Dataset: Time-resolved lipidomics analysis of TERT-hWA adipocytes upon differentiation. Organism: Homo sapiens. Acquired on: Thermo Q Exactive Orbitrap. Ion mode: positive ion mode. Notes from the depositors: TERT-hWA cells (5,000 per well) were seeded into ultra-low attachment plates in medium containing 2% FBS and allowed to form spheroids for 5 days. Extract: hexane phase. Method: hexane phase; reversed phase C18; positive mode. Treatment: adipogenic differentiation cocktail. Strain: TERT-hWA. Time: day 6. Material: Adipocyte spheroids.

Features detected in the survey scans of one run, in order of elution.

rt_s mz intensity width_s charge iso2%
1756 400.2977 8.3e4 749 - -
1756 290.2846 6.7e4 744 - -
1756 284.2223 4.8e4 21 - -
1756 539.1643 3.9e4 32 - -
1758 450.3584 1.1e5 609 - -
1758 308.2072 5.7e4 199 - -
1758 259.2054 4.8e4 19 - -
1758 371.1014 4.6e4 69 - -
1758 672.5263 4.3e4 26 - -
1761 453.3986 9.2e4 717 - -
1761 702.5371 5.2e4 37 - -
1761 349.2371 5.2e4 85 - -
1763 288.1808 6.7e4 575 - -
1763 379.2527 5.3e4 13 - -
1763 369.2975 5.1e4 29 - -
1763 311.2946 4.5e4 48 - -
1766 519.3607 5.4e4 53 - -
1769 666.6881 6.2e4 106 - -
1769 309.1678 5.1e4 21 - -
1769 293.1363 4.8e4 16 - -
1771 265.1420 8.0e4 607 - -
1771 295.2634 5.2e4 16 - -
1771 369.1891 4.7e4 21 - -
1774 327.1785 5.6e4 542 - -
1774 488.9564 5.5e4 32 - -
1774 353.2301 4.4e4 74 - -
1777 317.1942 4.5e4 16 - -
1777 300.2171 4.2e4 37 - -
1779 773.2758 6.2e4 114 - -
1779 325.2924 5.5e4 58 - -
1779 478.9275 4.7e4 26 - -
1779 309.1314 4.5e4 26 - -
1779 374.3270 4.2e4 29 - -
1782 497.4250 7.1e4 908 - -
1785 428.1994 1.2e5 736 - -
1785 497.3980 7.4e4 241 - -
1785 468.8724 5.6e4 29 - -
1785 368.2647 4.9e4 133 - -
1785 590.5515 4.0e4 13 - -
1787 527.4356 1.1e5 1044 - -
1787 427.8472 8.7e4 712 - -
1787 272.2225 4.9e4 98 - -
1787 651.8675 4.4e4 19 - -
1787 500.2436 4.0e4 40 - -
1790 308.2798 2.4e5 1301 - -
1790 304.3003 5.2e4 172 - -
1790 290.1602 4.7e4 82 - -
1790 364.2336 4.6e4 51 - -
1793 570.4586 2.4e5 1175 - -
1793 520.4374 5.7e4 127 - -
1793 283.1755 5.7e4 448 - -
1793 429.3193 5.2e4 19 - -
1793 356.3891 4.2e4 40 - -
1795 601.4719 5.2e4 133 - -
1795 504.8493 4.5e4 16 - -
1795 386.2825 4.2e4 21 - -
1798 415.3168 6.5e4 24 - -
1798 368.4254 5.4e4 69 - -
1798 309.1678 5.1e4 37 - -
1798 390.8561 4.3e4 24 - -
1801 314.1963 1.4e5 889 - -
1801 325.1991 6.4e4 302 - -
1803 295.1156 5.4e4 173 - -
1803 754.3389 5.2e4 24 - -
1803 361.8563 5.1e4 45 - -
1806 614.4846 1.6e5 1232 - -
1808 269.2479 1.6e5 940 - -
1808 289.1777 5.3e4 181 - -
1808 277.1783 5.2e4 159 - -
1808 384.3473 4.4e4 48 - -
1811 260.1860 1.6e5 615 - -
1811 295.1518 7.1e4 607 - -
1811 387.1361 4.3e4 19 - -
1814 400.8280 8.5e4 712 - -
1814 644.4953 8.3e4 1060 - -
1814 264.8529 5.1e4 90 - -
1814 267.2687 4.6e4 53 - -
1814 519.3602 4.5e4 37 - -
1816 258.1704 5.2e4 56 - -
1816 560.5217 4.9e4 24 - -
1819 253.1418 8.2e4 645 - -
1819 379.2529 4.3e4 48 - -
1819 369.2977 4.2e4 45 - -
1819 305.2453 3.8e4 21 - -
1822 297.1688 5.8e4 183 - -
1822 304.3002 5.2e4 88 - -
1822 257.1751 5.0e4 77 - -
1824 251.1270 1.0e5 733 - -
1824 604.7907 5.3e4 21 - -
1827 276.8788 9.1e4 714 - -
1827 269.1745 8.6e4 738 - -
1827 406.7859 5.0e4 85 - -
1830 335.2561 6.3e4 480 - -
1830 415.8780 4.4e4 43 - -
1832 399.2501 9.7e4 926 - -
1832 513.4198 8.5e4 798 - -
1832 495.8346 7.3e4 666 - -
1832 343.1732 5.0e4 27 - -
1832 504.8495 4.6e4 37 - -
1835 251.0005 1.7e5 679 - -
1835 584.4741 1.3e5 1036 - -
1835 571.4617 9.2e4 990 - -
1835 341.1576 7.2e4 572 - -
1835 371.8850 6.2e4 218 - -
1835 274.1885 5.2e4 53 - -
1835 432.2813 5.2e4 48 - -
1835 311.2947 4.4e4 72 - -
1835 295.2631 4.0e4 24 - -
1835 389.1122 3.9e4 22 - -
1838 362.7594 6.4e4 59 - -
1838 341.2670 4.9e4 29 - -
1840 736.5441 5.5e4 74 - -
1840 316.2121 5.3e4 69 - -
1840 415.3166 4.9e4 27 - -
1840 606.7879 4.4e4 14 - -
1843 338.2324 8.7e4 445 - -
1843 462.1472 7.7e4 172 - -
1843 377.2689 5.6e4 80 - -
1843 341.0940 4.9e4 22 - -
1846 344.2280 1.1e5 1036 - -
1846 337.2354 8.1e4 660 - -
1846 430.2441 7.9e4 329 - -
1846 317.1362 4.8e4 27 - -
1846 702.5371 4.2e4 45 - -
1849 398.8880 1.7e5 461 - -
1849 287.9618 8.4e4 469 - -
1849 429.2617 6.9e4 668 - -
1849 279.1941 5.3e4 24 - -
1849 410.9402 5.0e4 43 - -
1849 694.8329 4.9e4 48 - -
1851 275.2585 2.1e5 961 - -
1851 466.8756 1.5e5 472 - -
1851 309.1313 5.1e4 117 - -
1851 293.1363 5.1e4 19 - -
1851 305.1723 4.9e4 32 - -
1854 470.3336 5.8e4 51 - -
1854 701.2554 5.6e4 133 - -
1857 838.8397 4.7e4 26 - -
1857 556.9440 4.5e4 13 - -
1859 251.1629 1.1e5 760 - -
1859 285.1313 9.3e4 578 - -
1859 313.1621 9.1e4 860 - -
1859 306.9435 8.4e4 429 - -
1859 463.1314 6.6e4 26 - -
1859 504.3484 6.0e4 43 - -
1859 458.8444 4.4e4 26 - -
1859 538.1452 4.2e4 13 - -
1864 604.7907 5.6e4 29 - -
1864 421.8889 4.9e4 29 - -
1864 748.8543 4.6e4 27 - -
1864 754.3379 4.4e4 21 - -
1864 307.1895 4.4e4 24 - -
1867 524.8347 6.2e4 315 - -
1867 385.1839 5.1e4 21 - -
1870 352.2339 6.3e4 101 - -
1870 434.7807 6.0e4 61 - -
1870 258.1704 5.5e4 101 - -
1872 277.1782 5.4e4 82 - -
1872 304.1758 5.2e4 141 - -
1872 415.3167 4.8e4 34 - -
1872 497.8312 4.8e4 40 - -
1872 470.3336 4.6e4 61 - -
1872 454.2937 4.5e4 19 - -
1875 369.8882 1.8e5 725 - -
1875 538.8005 6.9e4 262 - -
1875 422.2902 6.4e4 114 - -
1875 317.1362 5.4e4 50 - -
1875 399.3474 4.1e4 16 - -
1875 324.2382 4.1e4 21 - -
1880 302.1965 1.7e5 1178 - -
1880 327.1418 8.5e4 583 - -
1880 311.1844 5.7e4 419 - -
1883 738.8259 5.5e4 37 - -
1886 666.6879 4.7e4 53 - -
1888 293.1732 9.6e4 604 - -
1888 536.8607 4.6e4 27 - -
1888 267.2686 4.5e4 27 - -
1888 287.1473 4.4e4 21 - -
1891 267.1577 1.1e5 717 - -
1891 368.2647 4.4e4 64 - -
1891 413.8853 4.1e4 32 - -
1894 336.1290 1.9e5 310 - -
1894 335.1749 1.1e5 252 - -
1894 478.1789 7.7e4 730 - -
1894 555.1775 3.8e4 19 - -
1896 284.9935 1.3e5 255 - -
1896 329.1577 7.4e4 591 - -
1896 504.3483 7.3e4 34 - -
1896 283.1156 6.2e4 496 - -
1896 334.8373 5.8e4 64 - -
1899 563.8222 6.4e4 236 - -
1899 429.8440 6.0e4 236 - -
1899 269.0746 5.9e4 231 - -
1899 631.8097 5.1e4 178 - -
1902 512.4166 2.5e5 1224 - -
1902 481.2848 1.1e5 255 - -
1902 585.3765 5.9e4 69 - -
1902 560.5217 5.7e4 101 - -
1902 402.3582 5.2e4 112 - -
1904 614.8194 1.5e5 199 - -
1904 641.8384 9.2e4 170 - -
1904 615.4882 6.6e4 658 - -
1904 439.8724 6.0e4 231 - -
1904 773.2751 5.5e4 56 - -
1904 507.8599 5.3e4 103 - -
1904 701.2557 4.8e4 32 - -
1907 265.2166 1.5e5 725 - -
1907 308.9405 9.3e4 374 - -
1907 468.8727 6.3e4 112 - -
1907 460.3063 5.4e4 77 - -
1907 363.3109 4.9e4 58 - -
1907 672.5256 4.7e4 21 - -
1907 419.3522 4.4e4 13 - -
1910 546.8320 1.8e5 212 - -
1910 301.9007 1.2e5 725 - -
1910 602.8507 8.8e4 231 - -
1910 283.2264 6.6e4 687 - -
1910 320.2434 5.3e4 72 - -
1910 546.9148 4.7e4 19 - -
1910 369.2974 4.6e4 19 - -
1910 832.2425 4.3e4 27 - -
1912 274.8817 1.2e5 712 - -
1912 470.8126 8.0e4 695 - -
1912 349.2367 4.9e4 109 - -
1912 257.1750 4.8e4 77 - -
1912 377.2687 4.7e4 40 - -
1915 333.3001 9.6e4 1009 - -
1915 296.2073 9.0e4 1307 - -
1915 420.9687 8.4e4 236 - -
1915 555.4664 7.8e4 255 - -
1915 274.1647 6.9e4 456 - -
1915 536.8036 6.8e4 276 - -
1915 310.2004 5.8e4 27 - -
1915 454.2935 5.1e4 42 - -
1918 349.0604 1.1e5 263 - -
1918 422.3269 1.0e5 607 - -
1918 295.2122 7.2e4 596 - -
1920 415.2730 1.2e5 278 - -
1920 391.1077 9.4e4 318 - -
1920 469.3936 9.3e4 717 - -
1920 394.3016 8.2e4 260 - -
1920 385.1543 7.0e4 199 - -
1920 255.1208 6.6e4 567 - -
1920 568.3254 6.2e4 186 - -
1920 498.4007 5.8e4 40 - -
1920 386.9189 4.6e4 29 - -
1920 493.4449 4.4e4 24 - -
1923 344.8661 1.6e5 722 - -
1923 552.1977 1.0e5 798 - -
1923 278.2693 6.0e4 29 - -
1923 541.4512 5.9e4 583 - -
1923 326.3420 5.5e4 27 - -
1925 251.2006 1.5e5 676 - -
1925 548.8291 1.2e5 194 - -
1925 670.8381 8.2e4 225 - -
1925 285.2983 6.0e4 34 - -
1925 304.1759 5.8e4 34 - -
1925 369.1890 5.6e4 125 - -
1925 604.7906 5.3e4 69 - -
1925 385.1840 5.1e4 58 - -
1925 762.8210 4.5e4 40 - -
1928 469.3298 1.6e5 609 - -
1928 269.1363 1.3e5 615 - -
1928 272.2587 5.6e4 83 - -
1928 263.0818 5.5e4 58 - -
1928 520.4376 5.1e4 27 - -
1928 336.2021 4.7e4 69 - -
1931 685.4365 2.1e5 300 - -
1931 377.3268 7.2e4 717 - -
1931 684.8040 7.0e4 165 - -
1931 638.6564 5.7e4 45 - -
1931 606.7879 5.6e4 61 - -
1931 419.3518 5.4e4 13 - -
1931 309.1677 5.2e4 117 - -
1933 587.5493 1.3e5 252 - -
1933 682.8070 1.0e5 189 - -
1933 352.9831 8.3e4 310 - -
1933 341.9300 7.3e4 241 - -
1933 385.2354 7.2e4 599 - -
1933 325.1628 6.1e4 520 - -
1933 463.1314 6.0e4 56 - -
1933 585.4497 5.4e4 21 - -
1933 339.1417 5.3e4 42 - -
1933 274.1886 5.0e4 85 - -
1933 298.2459 5.0e4 64 - -
1933 422.2902 4.7e4 29 - -
1936 556.4428 1.8e5 1170 - -
1936 299.1470 1.3e5 604 - -
1936 534.8634 1.3e5 276 - -
1936 400.2336 7.5e4 580 - -
1936 455.3139 7.3e4 596 - -
1936 434.7806 6.5e4 40 - -
1936 421.8887 4.9e4 40 - -
1936 774.2734 4.8e4 13 - -
1939 567.3220 1.5e5 310 - -
1939 686.4399 9.6e4 329 - -
1939 485.3596 4.8e4 56 - -
1939 410.9403 4.8e4 21 - -
1941 350.9874 1.8e5 326 - -
1941 271.1156 1.2e5 602 - -
1941 462.1471 6.3e4 64 - -
1941 305.1722 5.2e4 45 - -
1941 286.2016 5.0e4 98 - -
1944 437.8758 1.9e5 257 - -
1944 348.9905 1.8e5 294 - -
1944 281.1734 1.4e5 720 - -
1944 425.2154 1.1e5 617 - -
1944 283.1519 9.9e4 604 - -
1944 616.8162 8.9e4 207 - -
1944 331.2234 8.7e4 717 - -
1944 281.1364 5.7e4 537 - -
1944 291.1568 4.6e4 19 - -
1947 311.1470 9.3e4 604 - -
1947 274.2015 6.6e4 602 - -
1947 588.5530 6.6e4 130 - -
1949 393.2981 2.5e5 239 - -
1949 425.9069 8.0e4 443 - -
1949 750.7943 8.0e4 173 - -
1949 493.8945 6.4e4 151 - -
1952 388.2548 7.0e4 730 - -
1952 362.7593 6.8e4 95 - -
1952 777.8128 6.1e4 80 - -
1952 323.1470 5.7e4 268 - -
1952 432.2812 5.0e4 29 - -
1955 365.1058 2.5e5 13 - -
1955 583.8799 2.4e5 43 - -
1955 490.8700 2.4e5 82 - -
1955 311.9294 2.4e5 242 - -
1955 558.8577 2.1e5 21 - -
1955 612.8794 1.9e5 35 - -
1955 269.2098 1.5e5 731 - -
1955 277.9105 1.4e5 21 - -
1955 315.1783 1.4e5 806 - -
1955 694.8323 1.3e5 16 - -
1955 286.9075 1.2e5 210 - -
1955 787.8414 1.1e5 11 - -
1955 399.3086 1.1e5 48 - -
1955 855.8282 9.6e4 11 - -
1955 311.2562 9.3e4 297 - -
1955 313.2356 8.9e4 843 - -
1955 304.3002 8.6e4 48 - -
1955 332.3315 7.7e4 48 - -
1955 557.3487 6.7e4 16 - -
1955 402.3586 5.2e4 21 - -
1957 270.9780 2.5e5 13 - -
1957 901.8120 2.5e5 8 1 -
1957 284.3314 2.5e5 16 1 -
1957 697.8503 2.4e5 11 - -
1957 799.8314 2.3e5 8 - -
1957 731.8436 2.3e5 8 - -
1957 896.7977 2.1e5 13 - -
1957 935.8053 2.0e5 8 - -
1957 651.8676 1.9e5 16 - -
1957 423.2758 1.9e5 8 - -
1957 680.8669 1.9e5 13 - -
1957 867.8185 1.9e5 8 - -
1957 626.8451 1.8e5 16 - -
1957 719.8547 1.6e5 13 - -
1957 969.7988 1.6e5 8 - -
1957 445.2888 1.6e5 8 - -
1957 964.7847 1.5e5 13 - -
1957 457.2776 1.5e5 51 - -
1957 748.8546 1.5e5 13 - -
1957 1037.7861 1.4e5 8 - -
1957 413.8854 1.4e5 13 - -
1957 261.1102 1.4e5 618 - -
1957 629.8635 1.3e5 11 - -
1957 474.9406 1.3e5 11 - -
1957 1032.7715 1.3e5 11 - -
1957 481.8731 1.2e5 11 - -
1957 443.3348 1.2e5 27 - -
1957 762.8209 1.2e5 13 - -
1957 488.9563 1.2e5 117 - -
1957 1003.7932 1.1e5 8 - -
1957 345.8980 1.1e5 16 - -
1957 271.1527 1.0e5 257 - -
1957 830.8086 1.0e5 16 - -
1957 355.2819 9.9e4 90 - -
1957 256.0795 9.8e4 16 - -
1957 542.9282 9.7e4 11 - -
1957 301.1623 9.6e4 90 - -
1957 816.8421 9.5e4 11 - -
1957 923.8163 9.4e4 8 - -
1957 269.0745 8.4e4 37 - -
1957 429.3194 7.5e4 48 - -
1957 556.9442 7.4e4 88 - -
1957 385.2923 7.1e4 32 - -
1957 966.7829 6.7e4 14 - -
1957 317.1940 6.6e4 96 - -
1957 271.1896 6.3e4 591 - -
1957 287.1470 6.2e4 11 - -
1957 759.8534 6.1e4 16 - -
1957 1020.8052 5.7e4 14 - -
1957 414.1836 5.2e4 53 - -
1957 399.1785 5.0e4 16 - -
1960 778.8389 2.5e5 11 - -
1960 572.8469 2.4e5 24 - -
1960 744.8448 2.3e5 11 2 -
1960 351.0997 2.3e5 24 - -
1960 812.8323 2.3e5 11 2 -
